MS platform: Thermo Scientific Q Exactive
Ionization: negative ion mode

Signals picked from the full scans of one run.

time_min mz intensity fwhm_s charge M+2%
12.12 307.093 1.3e5 7 - -
12.12 327.088 1.7e5 34 - -
12.13 245.223 3.3e5 7 - -
12.13 116.035 1.1e5 4 - -
12.13 74.999 7.6e5 3 - -
12.13 92.006 4.7e5 5 - -
12.13 244.975 4.5e5 3 - -
12.13 117.075 4.4e5 16 - -
12.13 222.942 2.7e5 6 - -
12.13 74.003 2.7e5 2 - -
12.13 118.000 2.0e5 5 - -
12.13 123.004 1.8e5 4 - -
12.13 247.945 1.7e5 6 - -
12.13 131.035 1.2e5 6 - -
12.13 148.996 1.1e5 8 - -
12.14 165.019 6.5e5 10 1 -
12.14 104.034 6.2e5 3 - -
12.14 241.012 3.6e5 7 - -
12.14 250.076 3.4e5 34 - -
12.14 87.009 2.4e5 82 - -
12.14 153.059 2.2e5 17 - -
12.14 156.027 1.7e5 21 - -
12.14 166.996 1.7e5 2 - -
12.14 351.112 1.9e5 14 - -
12.14 187.097 1.6e5 4 - -
12.15 131.090 3.7e5 122 - -
12.15 186.080 2.7e5 35 - -
12.15 314.118 1.6e5 31 - -
12.15 221.157 7.9e5 2 - -
12.15 89.024 7.5e5 1 - -
12.15 131.044 7.1e5 3 - -
12.15 92.062 4.7e5 2 - -
12.15 74.044 2.7e5 2 - -
12.15 223.155 2.6e5 2 - -
12.15 118.082 2.1e5 2 - -
12.15 123.092 1.8e5 2 - -
12.15 248.198 1.7e5 6 - -
12.15 105.072 1.7e5 2 - -
12.16 73.020 5.6e5 3 - -
12.16 76.039 3.5e5 9 - -
12.16 221.160 8.0e5 2 - -
12.16 153.058 1.8e5 2 - -
12.16 94.925 1.2e5 2 - -
12.17 123.005 1.9e5 5 - -
12.17 220.946 8.4e5 2 - -
12.17 119.976 8.1e5 3 - -
12.17 117.999 2.2e5 4 - -
12.17 105.003 1.8e5 4 - -
12.18 221.156 7.3e5 1 - -
12.18 89.024 7.3e5 4 - -
12.18 104.034 6.7e5 3 - -
12.19 153.059 2.0e5 4 - -
12.19 131.044 7.4e5 2 - -
12.19 73.020 6.3e5 2 - -
12.19 92.063 4.4e5 3 - -
12.19 135.048 2.9e5 32 - -
12.19 87.009 2.2e5 5 - -
12.19 118.083 1.9e5 2 - -
12.19 123.093 1.7e5 2 - -
12.19 105.073 1.7e5 2 - -
12.19 167.136 1.4e5 3 - -
12.19 130.040 1.2e5 2 - -
12.20 220.949 7.8e5 2 - -
12.20 87.027 5.2e5 7 - -
12.20 92.006 5.0e5 4 - -
12.20 223.158 2.6e5 3 - -
12.20 74.003 2.6e5 2 - -
12.20 221.155 6.6e5 2 - -
12.20 76.039 3.9e5 3 - -
12.20 110.045 1.7e5 31 - -
12.21 115.040 4.8e5 5 - -
12.21 220.945 6.1e5 2 - -
12.21 134.047 4.3e5 7 1 -
12.21 92.005 3.9e5 2 - -
12.21 244.971 3.5e5 2 - -
12.21 222.940 2.0e5 2 - -
12.21 287.090 1.4e5 38 - -
12.21 242.087 1.2e5 32 - -
12.22 221.159 8.2e5 3 - -
12.22 182.066 3.5e5 37 - -
12.22 76.039 3.4e5 3 - -
12.22 223.156 2.7e5 3 - -
12.22 105.072 1.9e5 2 - -
12.22 248.197 1.7e5 11 - -
12.22 149.113 1.1e5 13 - -
12.22 159.029 6.0e5 12 1 -
12.22 125.052 1.7e5 29 - -
12.24 131.044 7.5e5 3 - -
12.24 94.980 6.2e5 5 - -
12.24 143.107 3.7e5 14 - -
12.24 120.057 2.3e5 27 - -
12.24 220.948 8.6e5 12 - -
12.24 179.056 8.3e5 37 1 -
12.24 148.051 8.0e5 9 - -
12.24 104.034 7.0e5 20 - -
12.24 73.020 6.2e5 4 - -
12.24 135.030 4.1e5 41 - -
12.24 373.163 2.3e5 22 - -
12.24 232.077 1.9e5 26 - -
12.24 77.015 1.9e5 9 - -
12.24 105.004 1.9e5 2 - -
12.24 113.024 1.7e5 43 - -
12.24 242.052 1.2e5 22 - -
12.25 247.101 8.1e5 37 - -
12.25 222.944 2.7e5 12 - -
12.25 243.090 1.7e5 33 - -
12.25 309.131 1.7e5 28 - -
12.25 220.945 7.1e5 5 - -
12.25 231.081 6.1e5 40 1 -
12.25 134.047 4.2e5 2 - -
12.25 135.045 3.0e5 97 - -
12.25 94.038 2.5e5 31 - -
12.25 71.013 1.7e5 33 - -
12.25 152.046 1.5e5 15 - -
12.26 131.044 7.2e5 1 - -
12.26 119.976 6.4e5 6 - -
12.26 103.022 2.6e5 37 - -
12.27 221.155 7.3e5 3 - -
12.27 102.046 2.3e5 32 - -
12.27 153.059 2.0e5 6 - -
12.27 88.039 1.2e5 17 - -
12.28 122.045 8.1e5 36 - -
12.28 92.062 5.0e5 1 - -
12.28 245.218 4.8e5 11 - -
12.28 92.005 4.5e5 3 - -
12.28 244.971 4.2e5 6 - -
12.28 74.044 2.8e5 1 - -
12.28 74.003 2.6e5 3 - -
12.28 223.154 2.4e5 3 - -
12.28 123.091 2.0e5 7 - -
12.28 290.088 1.8e5 7 - -
12.28 167.133 1.8e5 8 - -
12.28 151.059 1.2e5 8 - -
12.28 365.139 1.2e5 3 - -
12.28 327.100 5.5e5 41 - -
12.28 165.040 4.4e5 25 - -
12.28 220.951 4.1e5 3 - -
12.28 267.079 2.8e5 36 - -
12.28 212.068 2.8e5 39 - -
12.28 104.062 1.8e5 26 - -
12.28 222.947 1.3e5 3 - -
12.29 74.999 8.8e5 7 - -
12.29 244.978 3.6e5 4 - -
12.29 239.077 3.2e5 38 1 -
12.29 243.081 1.7e5 34 - -
12.29 121.032 1.4e5 25 - -
12.29 259.076 1.2e5 26 - -
12.29 148.997 1.1e5 5 - -
12.30 91.058 1.4e5 15 - -
12.30 156.027 1.4e5 1 - -
12.30 76.028 1.2e5 15 - -
12.30 131.044 7.9e5 3 - -
12.30 134.047 4.1e5 4 - -
12.30 120.045 1.4e5 28 - -
12.31 143.023 2.8e5 39 - -
12.31 152.046 1.3e5 1 - -
12.31 414.164 2.3e5 16 - -
12.31 118.083 2.1e5 9 - -
12.31 166.997 1.7e5 8 - -
12.31 183.993 1.1e5 6 - -
12.32 244.974 4.3e5 8 - -
12.32 219.037 2.1e5 26 - -
12.32 247.945 1.6e5 8 - -
12.32 186.076 1.3e5 27 - -
12.32 92.063 4.6e5 7 - -
12.32 117.033 2.0e5 30 - -
12.33 131.044 7.0e5 5 - -
12.33 76.039 4.1e5 5 - -
12.34 222.941 2.3e5 9 - -
12.34 105.002 1.6e5 5 - -
12.34 89.015 1.5e5 30 - -
12.34 89.024 7.7e5 2 - -
12.35 73.029 4.2e5 3 - -
12.35 77.015 2.1e5 22 - -
12.35 565.228 2.0e5 36 - -
12.35 120.057 1.9e5 10 - -
12.35 156.027 1.2e5 1 - -
12.36 76.039 4.0e5 7 - -
12.36 169.070 1.9e5 31 - -
12.36 152.046 1.6e5 15 - -
12.36 389.290 1.2e5 51 - -
12.37 228.081 4.5e5 23 - -
12.37 156.027 1.4e5 1 - -
12.37 161.045 1.3e5 17 - -
12.37 134.047 4.2e5 7 - -
12.37 183.060 3.0e5 34 - -
12.38 118.001 1.8e5 7 - -
12.38 123.005 1.7e5 10 - -
12.38 247.948 1.6e5 15 - -
12.38 245.216 2.0e5 2 - -
12.39 184.999 3.7e5 3 - -
12.39 148.051 6.4e5 8 - -
12.40 128.035 6.4e5 5 - -
12.40 74.999 6.3e5 3 - -
12.40 244.977 2.6e5 3 - -
12.41 309.039 1.2e5 10 - -
12.41 203.042 1.3e5 34 - -
12.41 156.027 1.3e5 10 - -
12.42 105.989 5.3e5 36 - -
12.42 114.056 3.8e5 23 - -
